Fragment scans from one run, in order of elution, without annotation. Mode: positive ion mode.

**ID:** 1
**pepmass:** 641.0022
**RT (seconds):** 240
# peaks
[183.1497,16.3%]
[331.2293,14.8%]
[362.1101,12.3%]
[394.0039,16.7%]
[414.9200,12.7%]
[517.9969,12.2%]
[602.0270,100.0%]
[603.0320,14.6%]
[622.0327,14.3%]
[640.9977,12.2%]

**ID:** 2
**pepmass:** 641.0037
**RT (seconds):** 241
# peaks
[215.0369,18.5%]
[248.9763,17.7%]
[273.0081,20.2%]
[327.0036,22.9%]
[347.0480,22.4%]
[392.9019,17.4%]
[510.4077,18.8%]
[602.0153,100.0%]
[603.0245,42.3%]
[641.0032,45.6%]

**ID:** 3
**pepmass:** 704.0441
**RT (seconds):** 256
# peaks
[223.0527,7.7%]
[239.0523,6.6%]
[283.0692,6.9%]
[296.9590,6.3%]
[383.1944,8.3%]
[487.1876,7.7%]
[602.0312,8.3%]
[602.0728,7.6%]
[644.0170,100.0%]
[645.0153,19.6%]

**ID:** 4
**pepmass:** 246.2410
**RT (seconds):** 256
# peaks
[98.0910,7.9%]
[102.0891,5.5%]
[120.0784,5.7%]
[122.0716,4.0%]
[132.0865,4.8%]
[135.0775,4.2%]
[148.0837,8.8%]
[228.2324,12.5%]
[229.2370,12.5%]
[246.2402,100.0%]

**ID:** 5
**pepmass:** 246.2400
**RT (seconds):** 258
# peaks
[106.0841,12.4%]
[124.0852,11.0%]
[135.1213,8.6%]
[145.0954,8.1%]
[147.1086,8.5%]
[163.0347,7.9%]
[163.1487,9.1%]
[180.1735,8.4%]
[228.2271,34.4%]
[246.2402,100.0%]

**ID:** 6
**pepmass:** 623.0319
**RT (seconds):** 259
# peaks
[331.9519,13.3%]
[393.9695,23.9%]
[413.9756,14.5%]
[415.9720,15.9%]
[455.9870,20.9%]
[475.9931,24.7%]
[477.9880,41.7%]
[540.0051,100.0%]
[558.0162,36.0%]
[623.0322,90.4%]

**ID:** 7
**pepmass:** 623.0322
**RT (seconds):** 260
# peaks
[331.9508,13.5%]
[393.9689,20.2%]
[413.9743,16.0%]
[415.9716,13.3%]
[455.9860,21.1%]
[475.9918,24.5%]
[477.9875,37.3%]
[540.0048,100.0%]
[558.0153,32.8%]
[623.0313,89.6%]

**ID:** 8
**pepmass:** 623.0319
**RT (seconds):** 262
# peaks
[393.9695,22.6%]
[413.9763,14.3%]
[415.9716,13.0%]
[455.9857,18.6%]
[475.9930,20.8%]
[477.9889,40.6%]
[540.0048,100.0%]
[541.0081,11.5%]
[558.0158,35.8%]
[623.0307,96.8%]

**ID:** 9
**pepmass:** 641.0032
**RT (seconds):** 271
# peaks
[187.9986,19.8%]
[201.0069,26.8%]
[203.1456,25.2%]
[248.9720,19.8%]
[262.8972,19.8%]
[318.9513,21.7%]
[414.9652,21.4%]
[427.0040,18.7%]
[602.0220,100.0%]
[641.0092,38.7%]

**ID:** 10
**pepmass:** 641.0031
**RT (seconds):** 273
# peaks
[142.9485,29.2%]
[188.8660,23.2%]
[196.8662,26.4%]
[361.1175,23.6%]
[381.8267,24.3%]
[411.0254,23.9%]
[476.2005,23.6%]
[482.9964,23.6%]
[602.0201,100.0%]
[603.0133,35.2%]

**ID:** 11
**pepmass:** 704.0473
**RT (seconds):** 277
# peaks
[258.0675,5.7%]
[264.8326,6.0%]
[308.8743,5.6%]
[335.1483,6.6%]
[383.0012,6.2%]
[462.7824,5.7%]
[582.0125,10.4%]
[611.1528,6.0%]
[644.0150,100.0%]
[645.0179,17.6%]

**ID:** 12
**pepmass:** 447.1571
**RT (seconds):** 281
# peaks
[149.0189,5.9%]
[171.0414,38.4%]
[199.0721,100.0%]
[200.0777,11.6%]
[202.9821,4.2%]
[233.0776,5.4%]

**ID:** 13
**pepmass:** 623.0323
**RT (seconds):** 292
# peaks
[393.9691,21.2%]
[413.9761,13.8%]
[415.9708,14.8%]
[455.9872,20.0%]
[475.9932,22.4%]
[477.9886,36.8%]
[540.0058,100.0%]
[541.0085,11.5%]
[558.0172,32.3%]
[623.0314,93.2%]

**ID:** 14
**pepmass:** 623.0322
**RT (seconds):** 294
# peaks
[393.9689,20.8%]
[413.9757,14.8%]
[415.9715,13.2%]
[455.9864,19.3%]
[475.9922,21.1%]
[477.9885,37.5%]
[540.0062,100.0%]
[541.0089,12.0%]
[558.0164,32.9%]
[623.0312,99.5%]

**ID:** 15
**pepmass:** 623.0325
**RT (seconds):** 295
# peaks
[331.9520,13.1%]
[393.9691,26.4%]
[413.9755,14.3%]
[415.9708,14.1%]
[455.9862,20.4%]
[475.9916,22.3%]
[477.9884,37.7%]
[540.0055,100.0%]
[558.0165,35.5%]
[623.0307,90.9%]

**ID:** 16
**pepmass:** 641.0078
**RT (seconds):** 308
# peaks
[209.0191,18.5%]
[257.0201,21.3%]
[307.2548,21.0%]
[360.8503,16.8%]
[376.9806,15.4%]
[447.9863,15.7%]
[532.8966,17.1%]
[567.0363,21.3%]
[602.0217,100.0%]
[603.0244,29.7%]

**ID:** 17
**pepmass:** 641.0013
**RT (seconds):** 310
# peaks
[208.9607,21.8%]
[290.9421,28.5%]
[336.0984,21.8%]
[350.1836,25.0%]
[435.0588,22.5%]
[451.0321,22.5%]
[540.0074,24.3%]
[564.9639,27.1%]
[602.0256,100.0%]
[603.0285,23.9%]

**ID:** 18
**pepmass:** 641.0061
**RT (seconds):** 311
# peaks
[148.9961,12.7%]
[199.1120,14.8%]
[223.0825,11.9%]
[281.0131,13.1%]
[394.0190,12.5%]
[548.9716,12.1%]
[573.2568,16.6%]
[602.0189,100.0%]
[625.6893,12.5%]
[641.0005,13.3%]

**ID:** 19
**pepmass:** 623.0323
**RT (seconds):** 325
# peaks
[393.9690,22.3%]
[413.9757,14.5%]
[415.9712,13.7%]
[455.9860,19.4%]
[475.9916,24.2%]
[477.9887,40.5%]
[540.0053,100.0%]
[541.0089,13.4%]
[558.0169,33.5%]
[623.0316,97.0%]

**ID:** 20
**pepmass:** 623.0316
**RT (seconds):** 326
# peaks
[331.9514,13.1%]
[393.9689,20.8%]
[413.9757,13.2%]
[415.9718,12.9%]
[455.9857,18.2%]
[475.9928,23.7%]
[477.9888,30.6%]
[540.0057,100.0%]
[558.0140,30.0%]
[623.0326,88.8%]

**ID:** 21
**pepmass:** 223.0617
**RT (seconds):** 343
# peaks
[133.0134,40.0%]
[139.0692,41.4%]
[164.9532,34.0%]
[178.9670,38.1%]
[190.9948,91.7%]
[192.9960,47.0%]
[207.0281,59.5%]
[208.0349,67.9%]
[209.0101,100.0%]
[214.9858,40.9%]

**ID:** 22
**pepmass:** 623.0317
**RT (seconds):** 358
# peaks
[331.9526,15.6%]
[393.9706,23.8%]
[413.9767,13.7%]
[415.9709,14.4%]
[455.9868,17.8%]
[475.9940,26.6%]
[477.9891,41.0%]
[540.0068,100.0%]
[558.0165,35.6%]
[623.0317,92.6%]

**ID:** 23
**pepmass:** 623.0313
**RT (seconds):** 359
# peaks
[331.9533,13.7%]
[393.9696,25.1%]
[413.9741,11.7%]
[415.9713,14.4%]
[455.9862,19.8%]
[475.9923,22.8%]
[477.9876,39.9%]
[540.0059,100.0%]
[558.0158,32.9%]
[623.0316,84.2%]

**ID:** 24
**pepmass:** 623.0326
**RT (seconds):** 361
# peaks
[393.9700,22.9%]
[413.9760,14.9%]
[415.9714,12.7%]
[455.9866,20.9%]
[475.9932,22.1%]
[477.9895,36.8%]
[540.0060,100.0%]
[541.0104,12.3%]
[558.0165,31.8%]
[623.0323,89.6%]

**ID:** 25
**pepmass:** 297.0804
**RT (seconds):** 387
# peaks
[225.0409,34.5%]
[226.0423,9.4%]
[265.0169,11.5%]
[266.9973,47.8%]
[267.9965,16.7%]
[268.9950,7.1%]
[281.0477,24.0%]
[283.0289,100.0%]
[284.0295,30.3%]
[285.0243,11.4%]

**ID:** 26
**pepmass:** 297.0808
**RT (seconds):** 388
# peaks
[225.0407,15.8%]
[226.0406,8.6%]
[265.0204,21.5%]
[266.9998,47.9%]
[268.0000,11.1%]
[268.9982,10.9%]
[281.0450,11.8%]
[283.0287,100.0%]
[284.0311,15.9%]
[285.0304,11.6%]

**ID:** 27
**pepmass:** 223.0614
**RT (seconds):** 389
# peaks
[120.0845,21.5%]
[133.0684,19.8%]
[151.0198,25.7%]
[169.0346,49.2%]
[182.0790,18.7%]
[190.9970,66.1%]
[192.9947,27.9%]
[207.0302,92.1%]
[209.0079,100.0%]
[210.0102,15.5%]

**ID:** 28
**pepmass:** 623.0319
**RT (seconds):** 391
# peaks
[351.9592,11.4%]
[393.9692,22.3%]
[413.9744,15.9%]
[415.9711,13.7%]
[455.9871,22.4%]
[475.9911,25.6%]
[477.9886,41.9%]
[540.0051,100.0%]
[558.0162,31.3%]
[623.0314,84.5%]

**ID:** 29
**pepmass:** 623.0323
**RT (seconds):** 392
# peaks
[393.9686,22.1%]
[413.9738,15.3%]
[415.9704,14.9%]
[455.9862,21.0%]
[475.9935,23.8%]
[477.9890,37.9%]
[540.0054,100.0%]
[541.0077,11.0%]
[558.0170,36.1%]
[623.0320,100.0%]

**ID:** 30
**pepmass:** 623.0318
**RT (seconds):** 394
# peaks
[393.9692,23.0%]
[413.9753,15.7%]
[415.9704,15.6%]
[455.9867,21.6%]
[475.9927,23.8%]
[477.9871,44.3%]
[540.0056,100.0%]
[541.0080,13.4%]
[558.0144,32.7%]
[623.0315,95.5%]

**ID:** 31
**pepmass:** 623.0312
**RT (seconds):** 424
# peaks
[331.9554,14.4%]
[393.9724,27.7%]
[413.9778,17.5%]
[415.9758,16.3%]
[455.9896,20.9%]
[475.9976,29.5%]
[477.9918,40.3%]
[540.0108,100.0%]
[558.0202,31.9%]
[623.0383,98.7%]

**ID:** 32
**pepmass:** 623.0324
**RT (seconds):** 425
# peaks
[331.9510,13.5%]
[393.9682,24.5%]
[413.9751,18.2%]
[415.9698,13.7%]
[455.9859,23.0%]
[475.9927,25.5%]
[477.9876,42.3%]
[540.0041,100.0%]
[558.0134,36.5%]
[623.0308,90.1%]

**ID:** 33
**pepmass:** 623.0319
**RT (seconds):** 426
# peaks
[331.9511,13.4%]
[393.9682,22.0%]
[413.9762,15.3%]
[415.9714,15.2%]
[455.9870,18.8%]
[475.9930,23.5%]
[477.9893,37.6%]
[540.0052,100.0%]
[558.0155,34.4%]
[623.0314,92.3%]

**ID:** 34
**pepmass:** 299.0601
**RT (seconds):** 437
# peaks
[225.0407,36.8%]
[248.9854,10.6%]
[265.0179,10.3%]
[266.9963,46.7%]
[267.9966,17.3%]
[281.0494,11.3%]
[283.0291,84.4%]
[284.0309,25.7%]
[285.0253,17.2%]
[299.0596,100.0%]

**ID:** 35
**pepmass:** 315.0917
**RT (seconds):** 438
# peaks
[225.0403,74.1%]
[265.0177,18.1%]
[266.9971,71.6%]
[267.9975,21.5%]
[283.0282,100.0%]
[284.0279,28.2%]
[285.0256,19.5%]
[299.0595,70.1%]
[300.0600,28.6%]
[301.0599,18.2%]

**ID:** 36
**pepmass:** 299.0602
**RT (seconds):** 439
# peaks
[225.0394,26.4%]
[265.0157,9.1%]
[266.9952,45.4%]
[268.9895,14.7%]
[281.0485,10.6%]
[282.0506,17.0%]
[283.0308,65.8%]
[284.0291,34.9%]
[285.0236,23.3%]
[299.0604,100.0%]

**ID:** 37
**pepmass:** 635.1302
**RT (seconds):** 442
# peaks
[167.0561,4.9%]
[205.0314,3.9%]
[224.0552,3.9%]
[225.0517,8.2%]
[299.0680,5.1%]
[300.0612,5.0%]
[358.0550,5.0%]
[577.1121,4.1%]
[633.4526,14.7%]
[635.1278,100.0%]

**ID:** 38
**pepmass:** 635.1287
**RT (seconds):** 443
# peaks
[179.0212,7.3%]
[205.0803,7.6%]
[223.0612,9.7%]
[225.0404,19.9%]
[236.0587,7.8%]
[300.0648,10.7%]
[355.0791,9.4%]
[357.0640,11.2%]
[633.4443,12.7%]
[635.1269,100.0%]

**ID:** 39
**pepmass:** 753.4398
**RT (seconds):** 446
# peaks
[111.0768,7.7%]
[143.0814,6.0%]
[172.1671,5.7%]
[204.1163,5.5%]
[217.1961,6.6%]
[230.0998,5.7%]
[299.2585,7.1%]
[443.3220,6.1%]
[641.3054,19.5%]
[753.4415,100.0%]

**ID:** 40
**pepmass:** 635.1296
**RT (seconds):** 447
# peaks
[223.0612,4.2%]
[225.0433,3.9%]
[299.0670,3.7%]
[300.0557,2.9%]
[301.0602,4.4%]
[303.0156,3.8%]
[356.0688,3.9%]
[357.0680,5.9%]
[359.0637,2.5%]
[635.1290,100.0%]

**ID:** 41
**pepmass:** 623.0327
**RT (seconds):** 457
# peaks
[393.9694,25.3%]
[413.9768,16.9%]
[415.9717,14.8%]
[455.9865,19.4%]
[475.9942,27.9%]
[477.9894,47.1%]
[540.0055,100.0%]
[541.0064,14.2%]
[558.0172,36.8%]
[623.0318,94.1%]

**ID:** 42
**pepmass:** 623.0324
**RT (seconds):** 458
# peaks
[331.9510,12.2%]
[393.9692,22.0%]
[413.9768,13.8%]
[415.9720,16.1%]
[455.9865,23.4%]
[475.9925,25.7%]
[477.9875,38.3%]
[540.0065,99.9%]
[558.0150,31.3%]
[623.0319,100.0%]

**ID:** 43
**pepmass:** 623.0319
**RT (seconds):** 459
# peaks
[331.9527,15.2%]
[393.9690,26.2%]
[413.9765,17.3%]
[415.9728,15.5%]
[455.9857,21.8%]
[475.9926,22.6%]
[477.9893,36.3%]
[540.0059,100.0%]
[558.0167,33.0%]
[623.0320,89.9%]

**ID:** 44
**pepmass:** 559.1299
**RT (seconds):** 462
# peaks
[223.0607,8.9%]
[225.0513,6.6%]
[227.0378,6.4%]
[285.0082,4.2%]
[287.0066,4.9%]
[299.0589,4.5%]
[300.0611,5.4%]
[301.0581,9.1%]
[357.0673,10.8%]
[559.1304,100.0%]

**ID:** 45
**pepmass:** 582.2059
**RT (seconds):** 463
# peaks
[167.0525,37.3%]
[223.0611,43.3%]
[225.0468,19.4%]
[285.0077,28.0%]
[299.0590,100.0%]
[300.0598,50.4%]
[301.0587,33.5%]
[345.9741,17.5%]
[355.0691,50.1%]
[356.0686,22.9%]

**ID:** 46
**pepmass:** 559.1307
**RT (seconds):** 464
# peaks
[223.0614,6.5%]
[224.0616,4.1%]
[225.0426,8.0%]
[227.0386,5.5%]
[287.0059,4.4%]
[299.0593,5.6%]
[300.0597,4.4%]
[301.0576,7.9%]
[357.0664,8.3%]
[559.1295,100.0%]

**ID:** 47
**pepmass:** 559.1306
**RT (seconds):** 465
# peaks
[223.0613,10.9%]
[225.0553,12.0%]
[226.0465,10.0%]
[227.0405,13.0%]
[287.0035,13.7%]
[299.0627,12.7%]
[300.0593,8.9%]
[301.0567,18.1%]
[357.0711,10.2%]
[559.1309,100.0%]

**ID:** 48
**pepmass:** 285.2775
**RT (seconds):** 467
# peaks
[97.1022,57.5%]
[102.0910,58.5%]
[116.1016,100.0%]
[117.0281,61.3%]
[123.0765,94.3%]
[129.0889,58.5%]
[130.1150,79.2%]
[214.2099,57.5%]
[219.1203,58.5%]
[242.0527,58.5%]

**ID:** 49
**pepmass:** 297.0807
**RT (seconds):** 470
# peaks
[225.0405,32.4%]
[226.0412,5.7%]
[265.0177,15.6%]
[266.9974,50.6%]
[267.9969,16.0%]
[268.9965,5.6%]
[281.0482,15.7%]
[283.0287,100.0%]
[284.0279,24.7%]
[285.0256,11.8%]

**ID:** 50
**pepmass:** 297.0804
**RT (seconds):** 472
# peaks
[225.0422,41.7%]
[265.0169,13.0%]
[266.9962,66.1%]
[267.9973,17.1%]
[268.9969,11.4%]
[281.0505,19.0%]
[282.0487,10.9%]
[283.0289,100.0%]
[284.0293,26.6%]
[285.0226,16.4%]

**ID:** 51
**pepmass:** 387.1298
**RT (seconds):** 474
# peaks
[147.0627,6.2%]
[149.0423,22.6%]
[167.0530,100.0%]
[168.0551,8.1%]
[225.0396,9.0%]
[281.0501,11.3%]
[283.0291,17.7%]
[299.0598,90.3%]
[300.0609,17.3%]
[301.0584,7.2%]

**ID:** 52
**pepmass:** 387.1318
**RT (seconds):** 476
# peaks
[149.0422,8.6%]
[167.0529,86.7%]
[168.0558,10.6%]
[225.0379,13.5%]
[267.0095,7.9%]
[281.0498,10.7%]
[283.0324,18.4%]
[299.0604,100.0%]
[300.0609,21.9%]
[301.0554,10.7%]

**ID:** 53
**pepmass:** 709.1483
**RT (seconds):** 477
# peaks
[223.0617,9.7%]
[225.0439,4.7%]
[226.0392,5.3%]
[299.0675,6.5%]
[300.0659,6.1%]
[301.0560,5.5%]
[355.0680,7.2%]
[356.0683,9.4%]
[357.0672,11.6%]
[709.1479,100.0%]

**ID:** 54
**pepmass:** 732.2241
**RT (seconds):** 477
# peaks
[184.0718,100.0%]
[185.0726,8.1%]
[186.0765,10.6%]
[223.0630,17.3%]
[299.0648,19.5%]
[355.0678,37.5%]
[358.1852,7.9%]
[359.0271,15.5%]
[372.0980,9.4%]
[477.0095,7.8%]

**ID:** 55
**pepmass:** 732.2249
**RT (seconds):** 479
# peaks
[184.0722,100.0%]
[185.0734,7.2%]
[203.1021,10.9%]
[205.1195,9.8%]
[212.0511,8.1%]
[223.0699,7.3%]
[224.0586,6.9%]
[355.0690,7.4%]
[373.2743,7.2%]
[610.9520,7.2%]

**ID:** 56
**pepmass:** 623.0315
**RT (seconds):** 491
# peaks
[393.9698,22.4%]
[413.9762,12.5%]
[415.9702,15.1%]
[455.9843,21.1%]
[475.9935,23.1%]
[477.9893,44.3%]
[540.0056,100.0%]
[541.0057,11.8%]
[558.0143,36.7%]
[623.0311,91.9%]

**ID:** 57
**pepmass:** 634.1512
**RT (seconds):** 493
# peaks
[223.0621,3.8%]
[225.0546,3.3%]
[287.0063,3.7%]
[300.0612,3.1%]
[301.0576,5.2%]
[356.0703,5.1%]
[357.0664,7.7%]
[358.0673,7.1%]
[359.0661,3.6%]
[634.1510,100.0%]

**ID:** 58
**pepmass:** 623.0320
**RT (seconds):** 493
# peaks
[393.9695,22.8%]
[413.9781,12.1%]
[415.9712,13.7%]
[455.9887,23.1%]
[475.9938,19.5%]
[477.9886,38.7%]
[540.0057,95.2%]
[541.0133,12.2%]
[558.0163,30.9%]
[623.0328,100.0%]

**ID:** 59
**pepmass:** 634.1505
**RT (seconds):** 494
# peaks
[223.0617,7.8%]
[225.0568,7.5%]
[287.0046,9.2%]
[299.0612,5.9%]
[300.0634,6.5%]
[301.0601,10.0%]
[356.0687,8.7%]
[357.0660,12.7%]
[358.0674,11.0%]
[634.1503,100.0%]

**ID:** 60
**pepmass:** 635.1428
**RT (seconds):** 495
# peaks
[358.0713,5.4%]
[633.1511,100.0%]
[633.4554,4.6%]
[635.1510,46.6%]

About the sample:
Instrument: maXis
Method: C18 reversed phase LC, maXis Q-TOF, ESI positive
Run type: blank
Title: 3D Atta texana fungus garden deconstruction - raw data
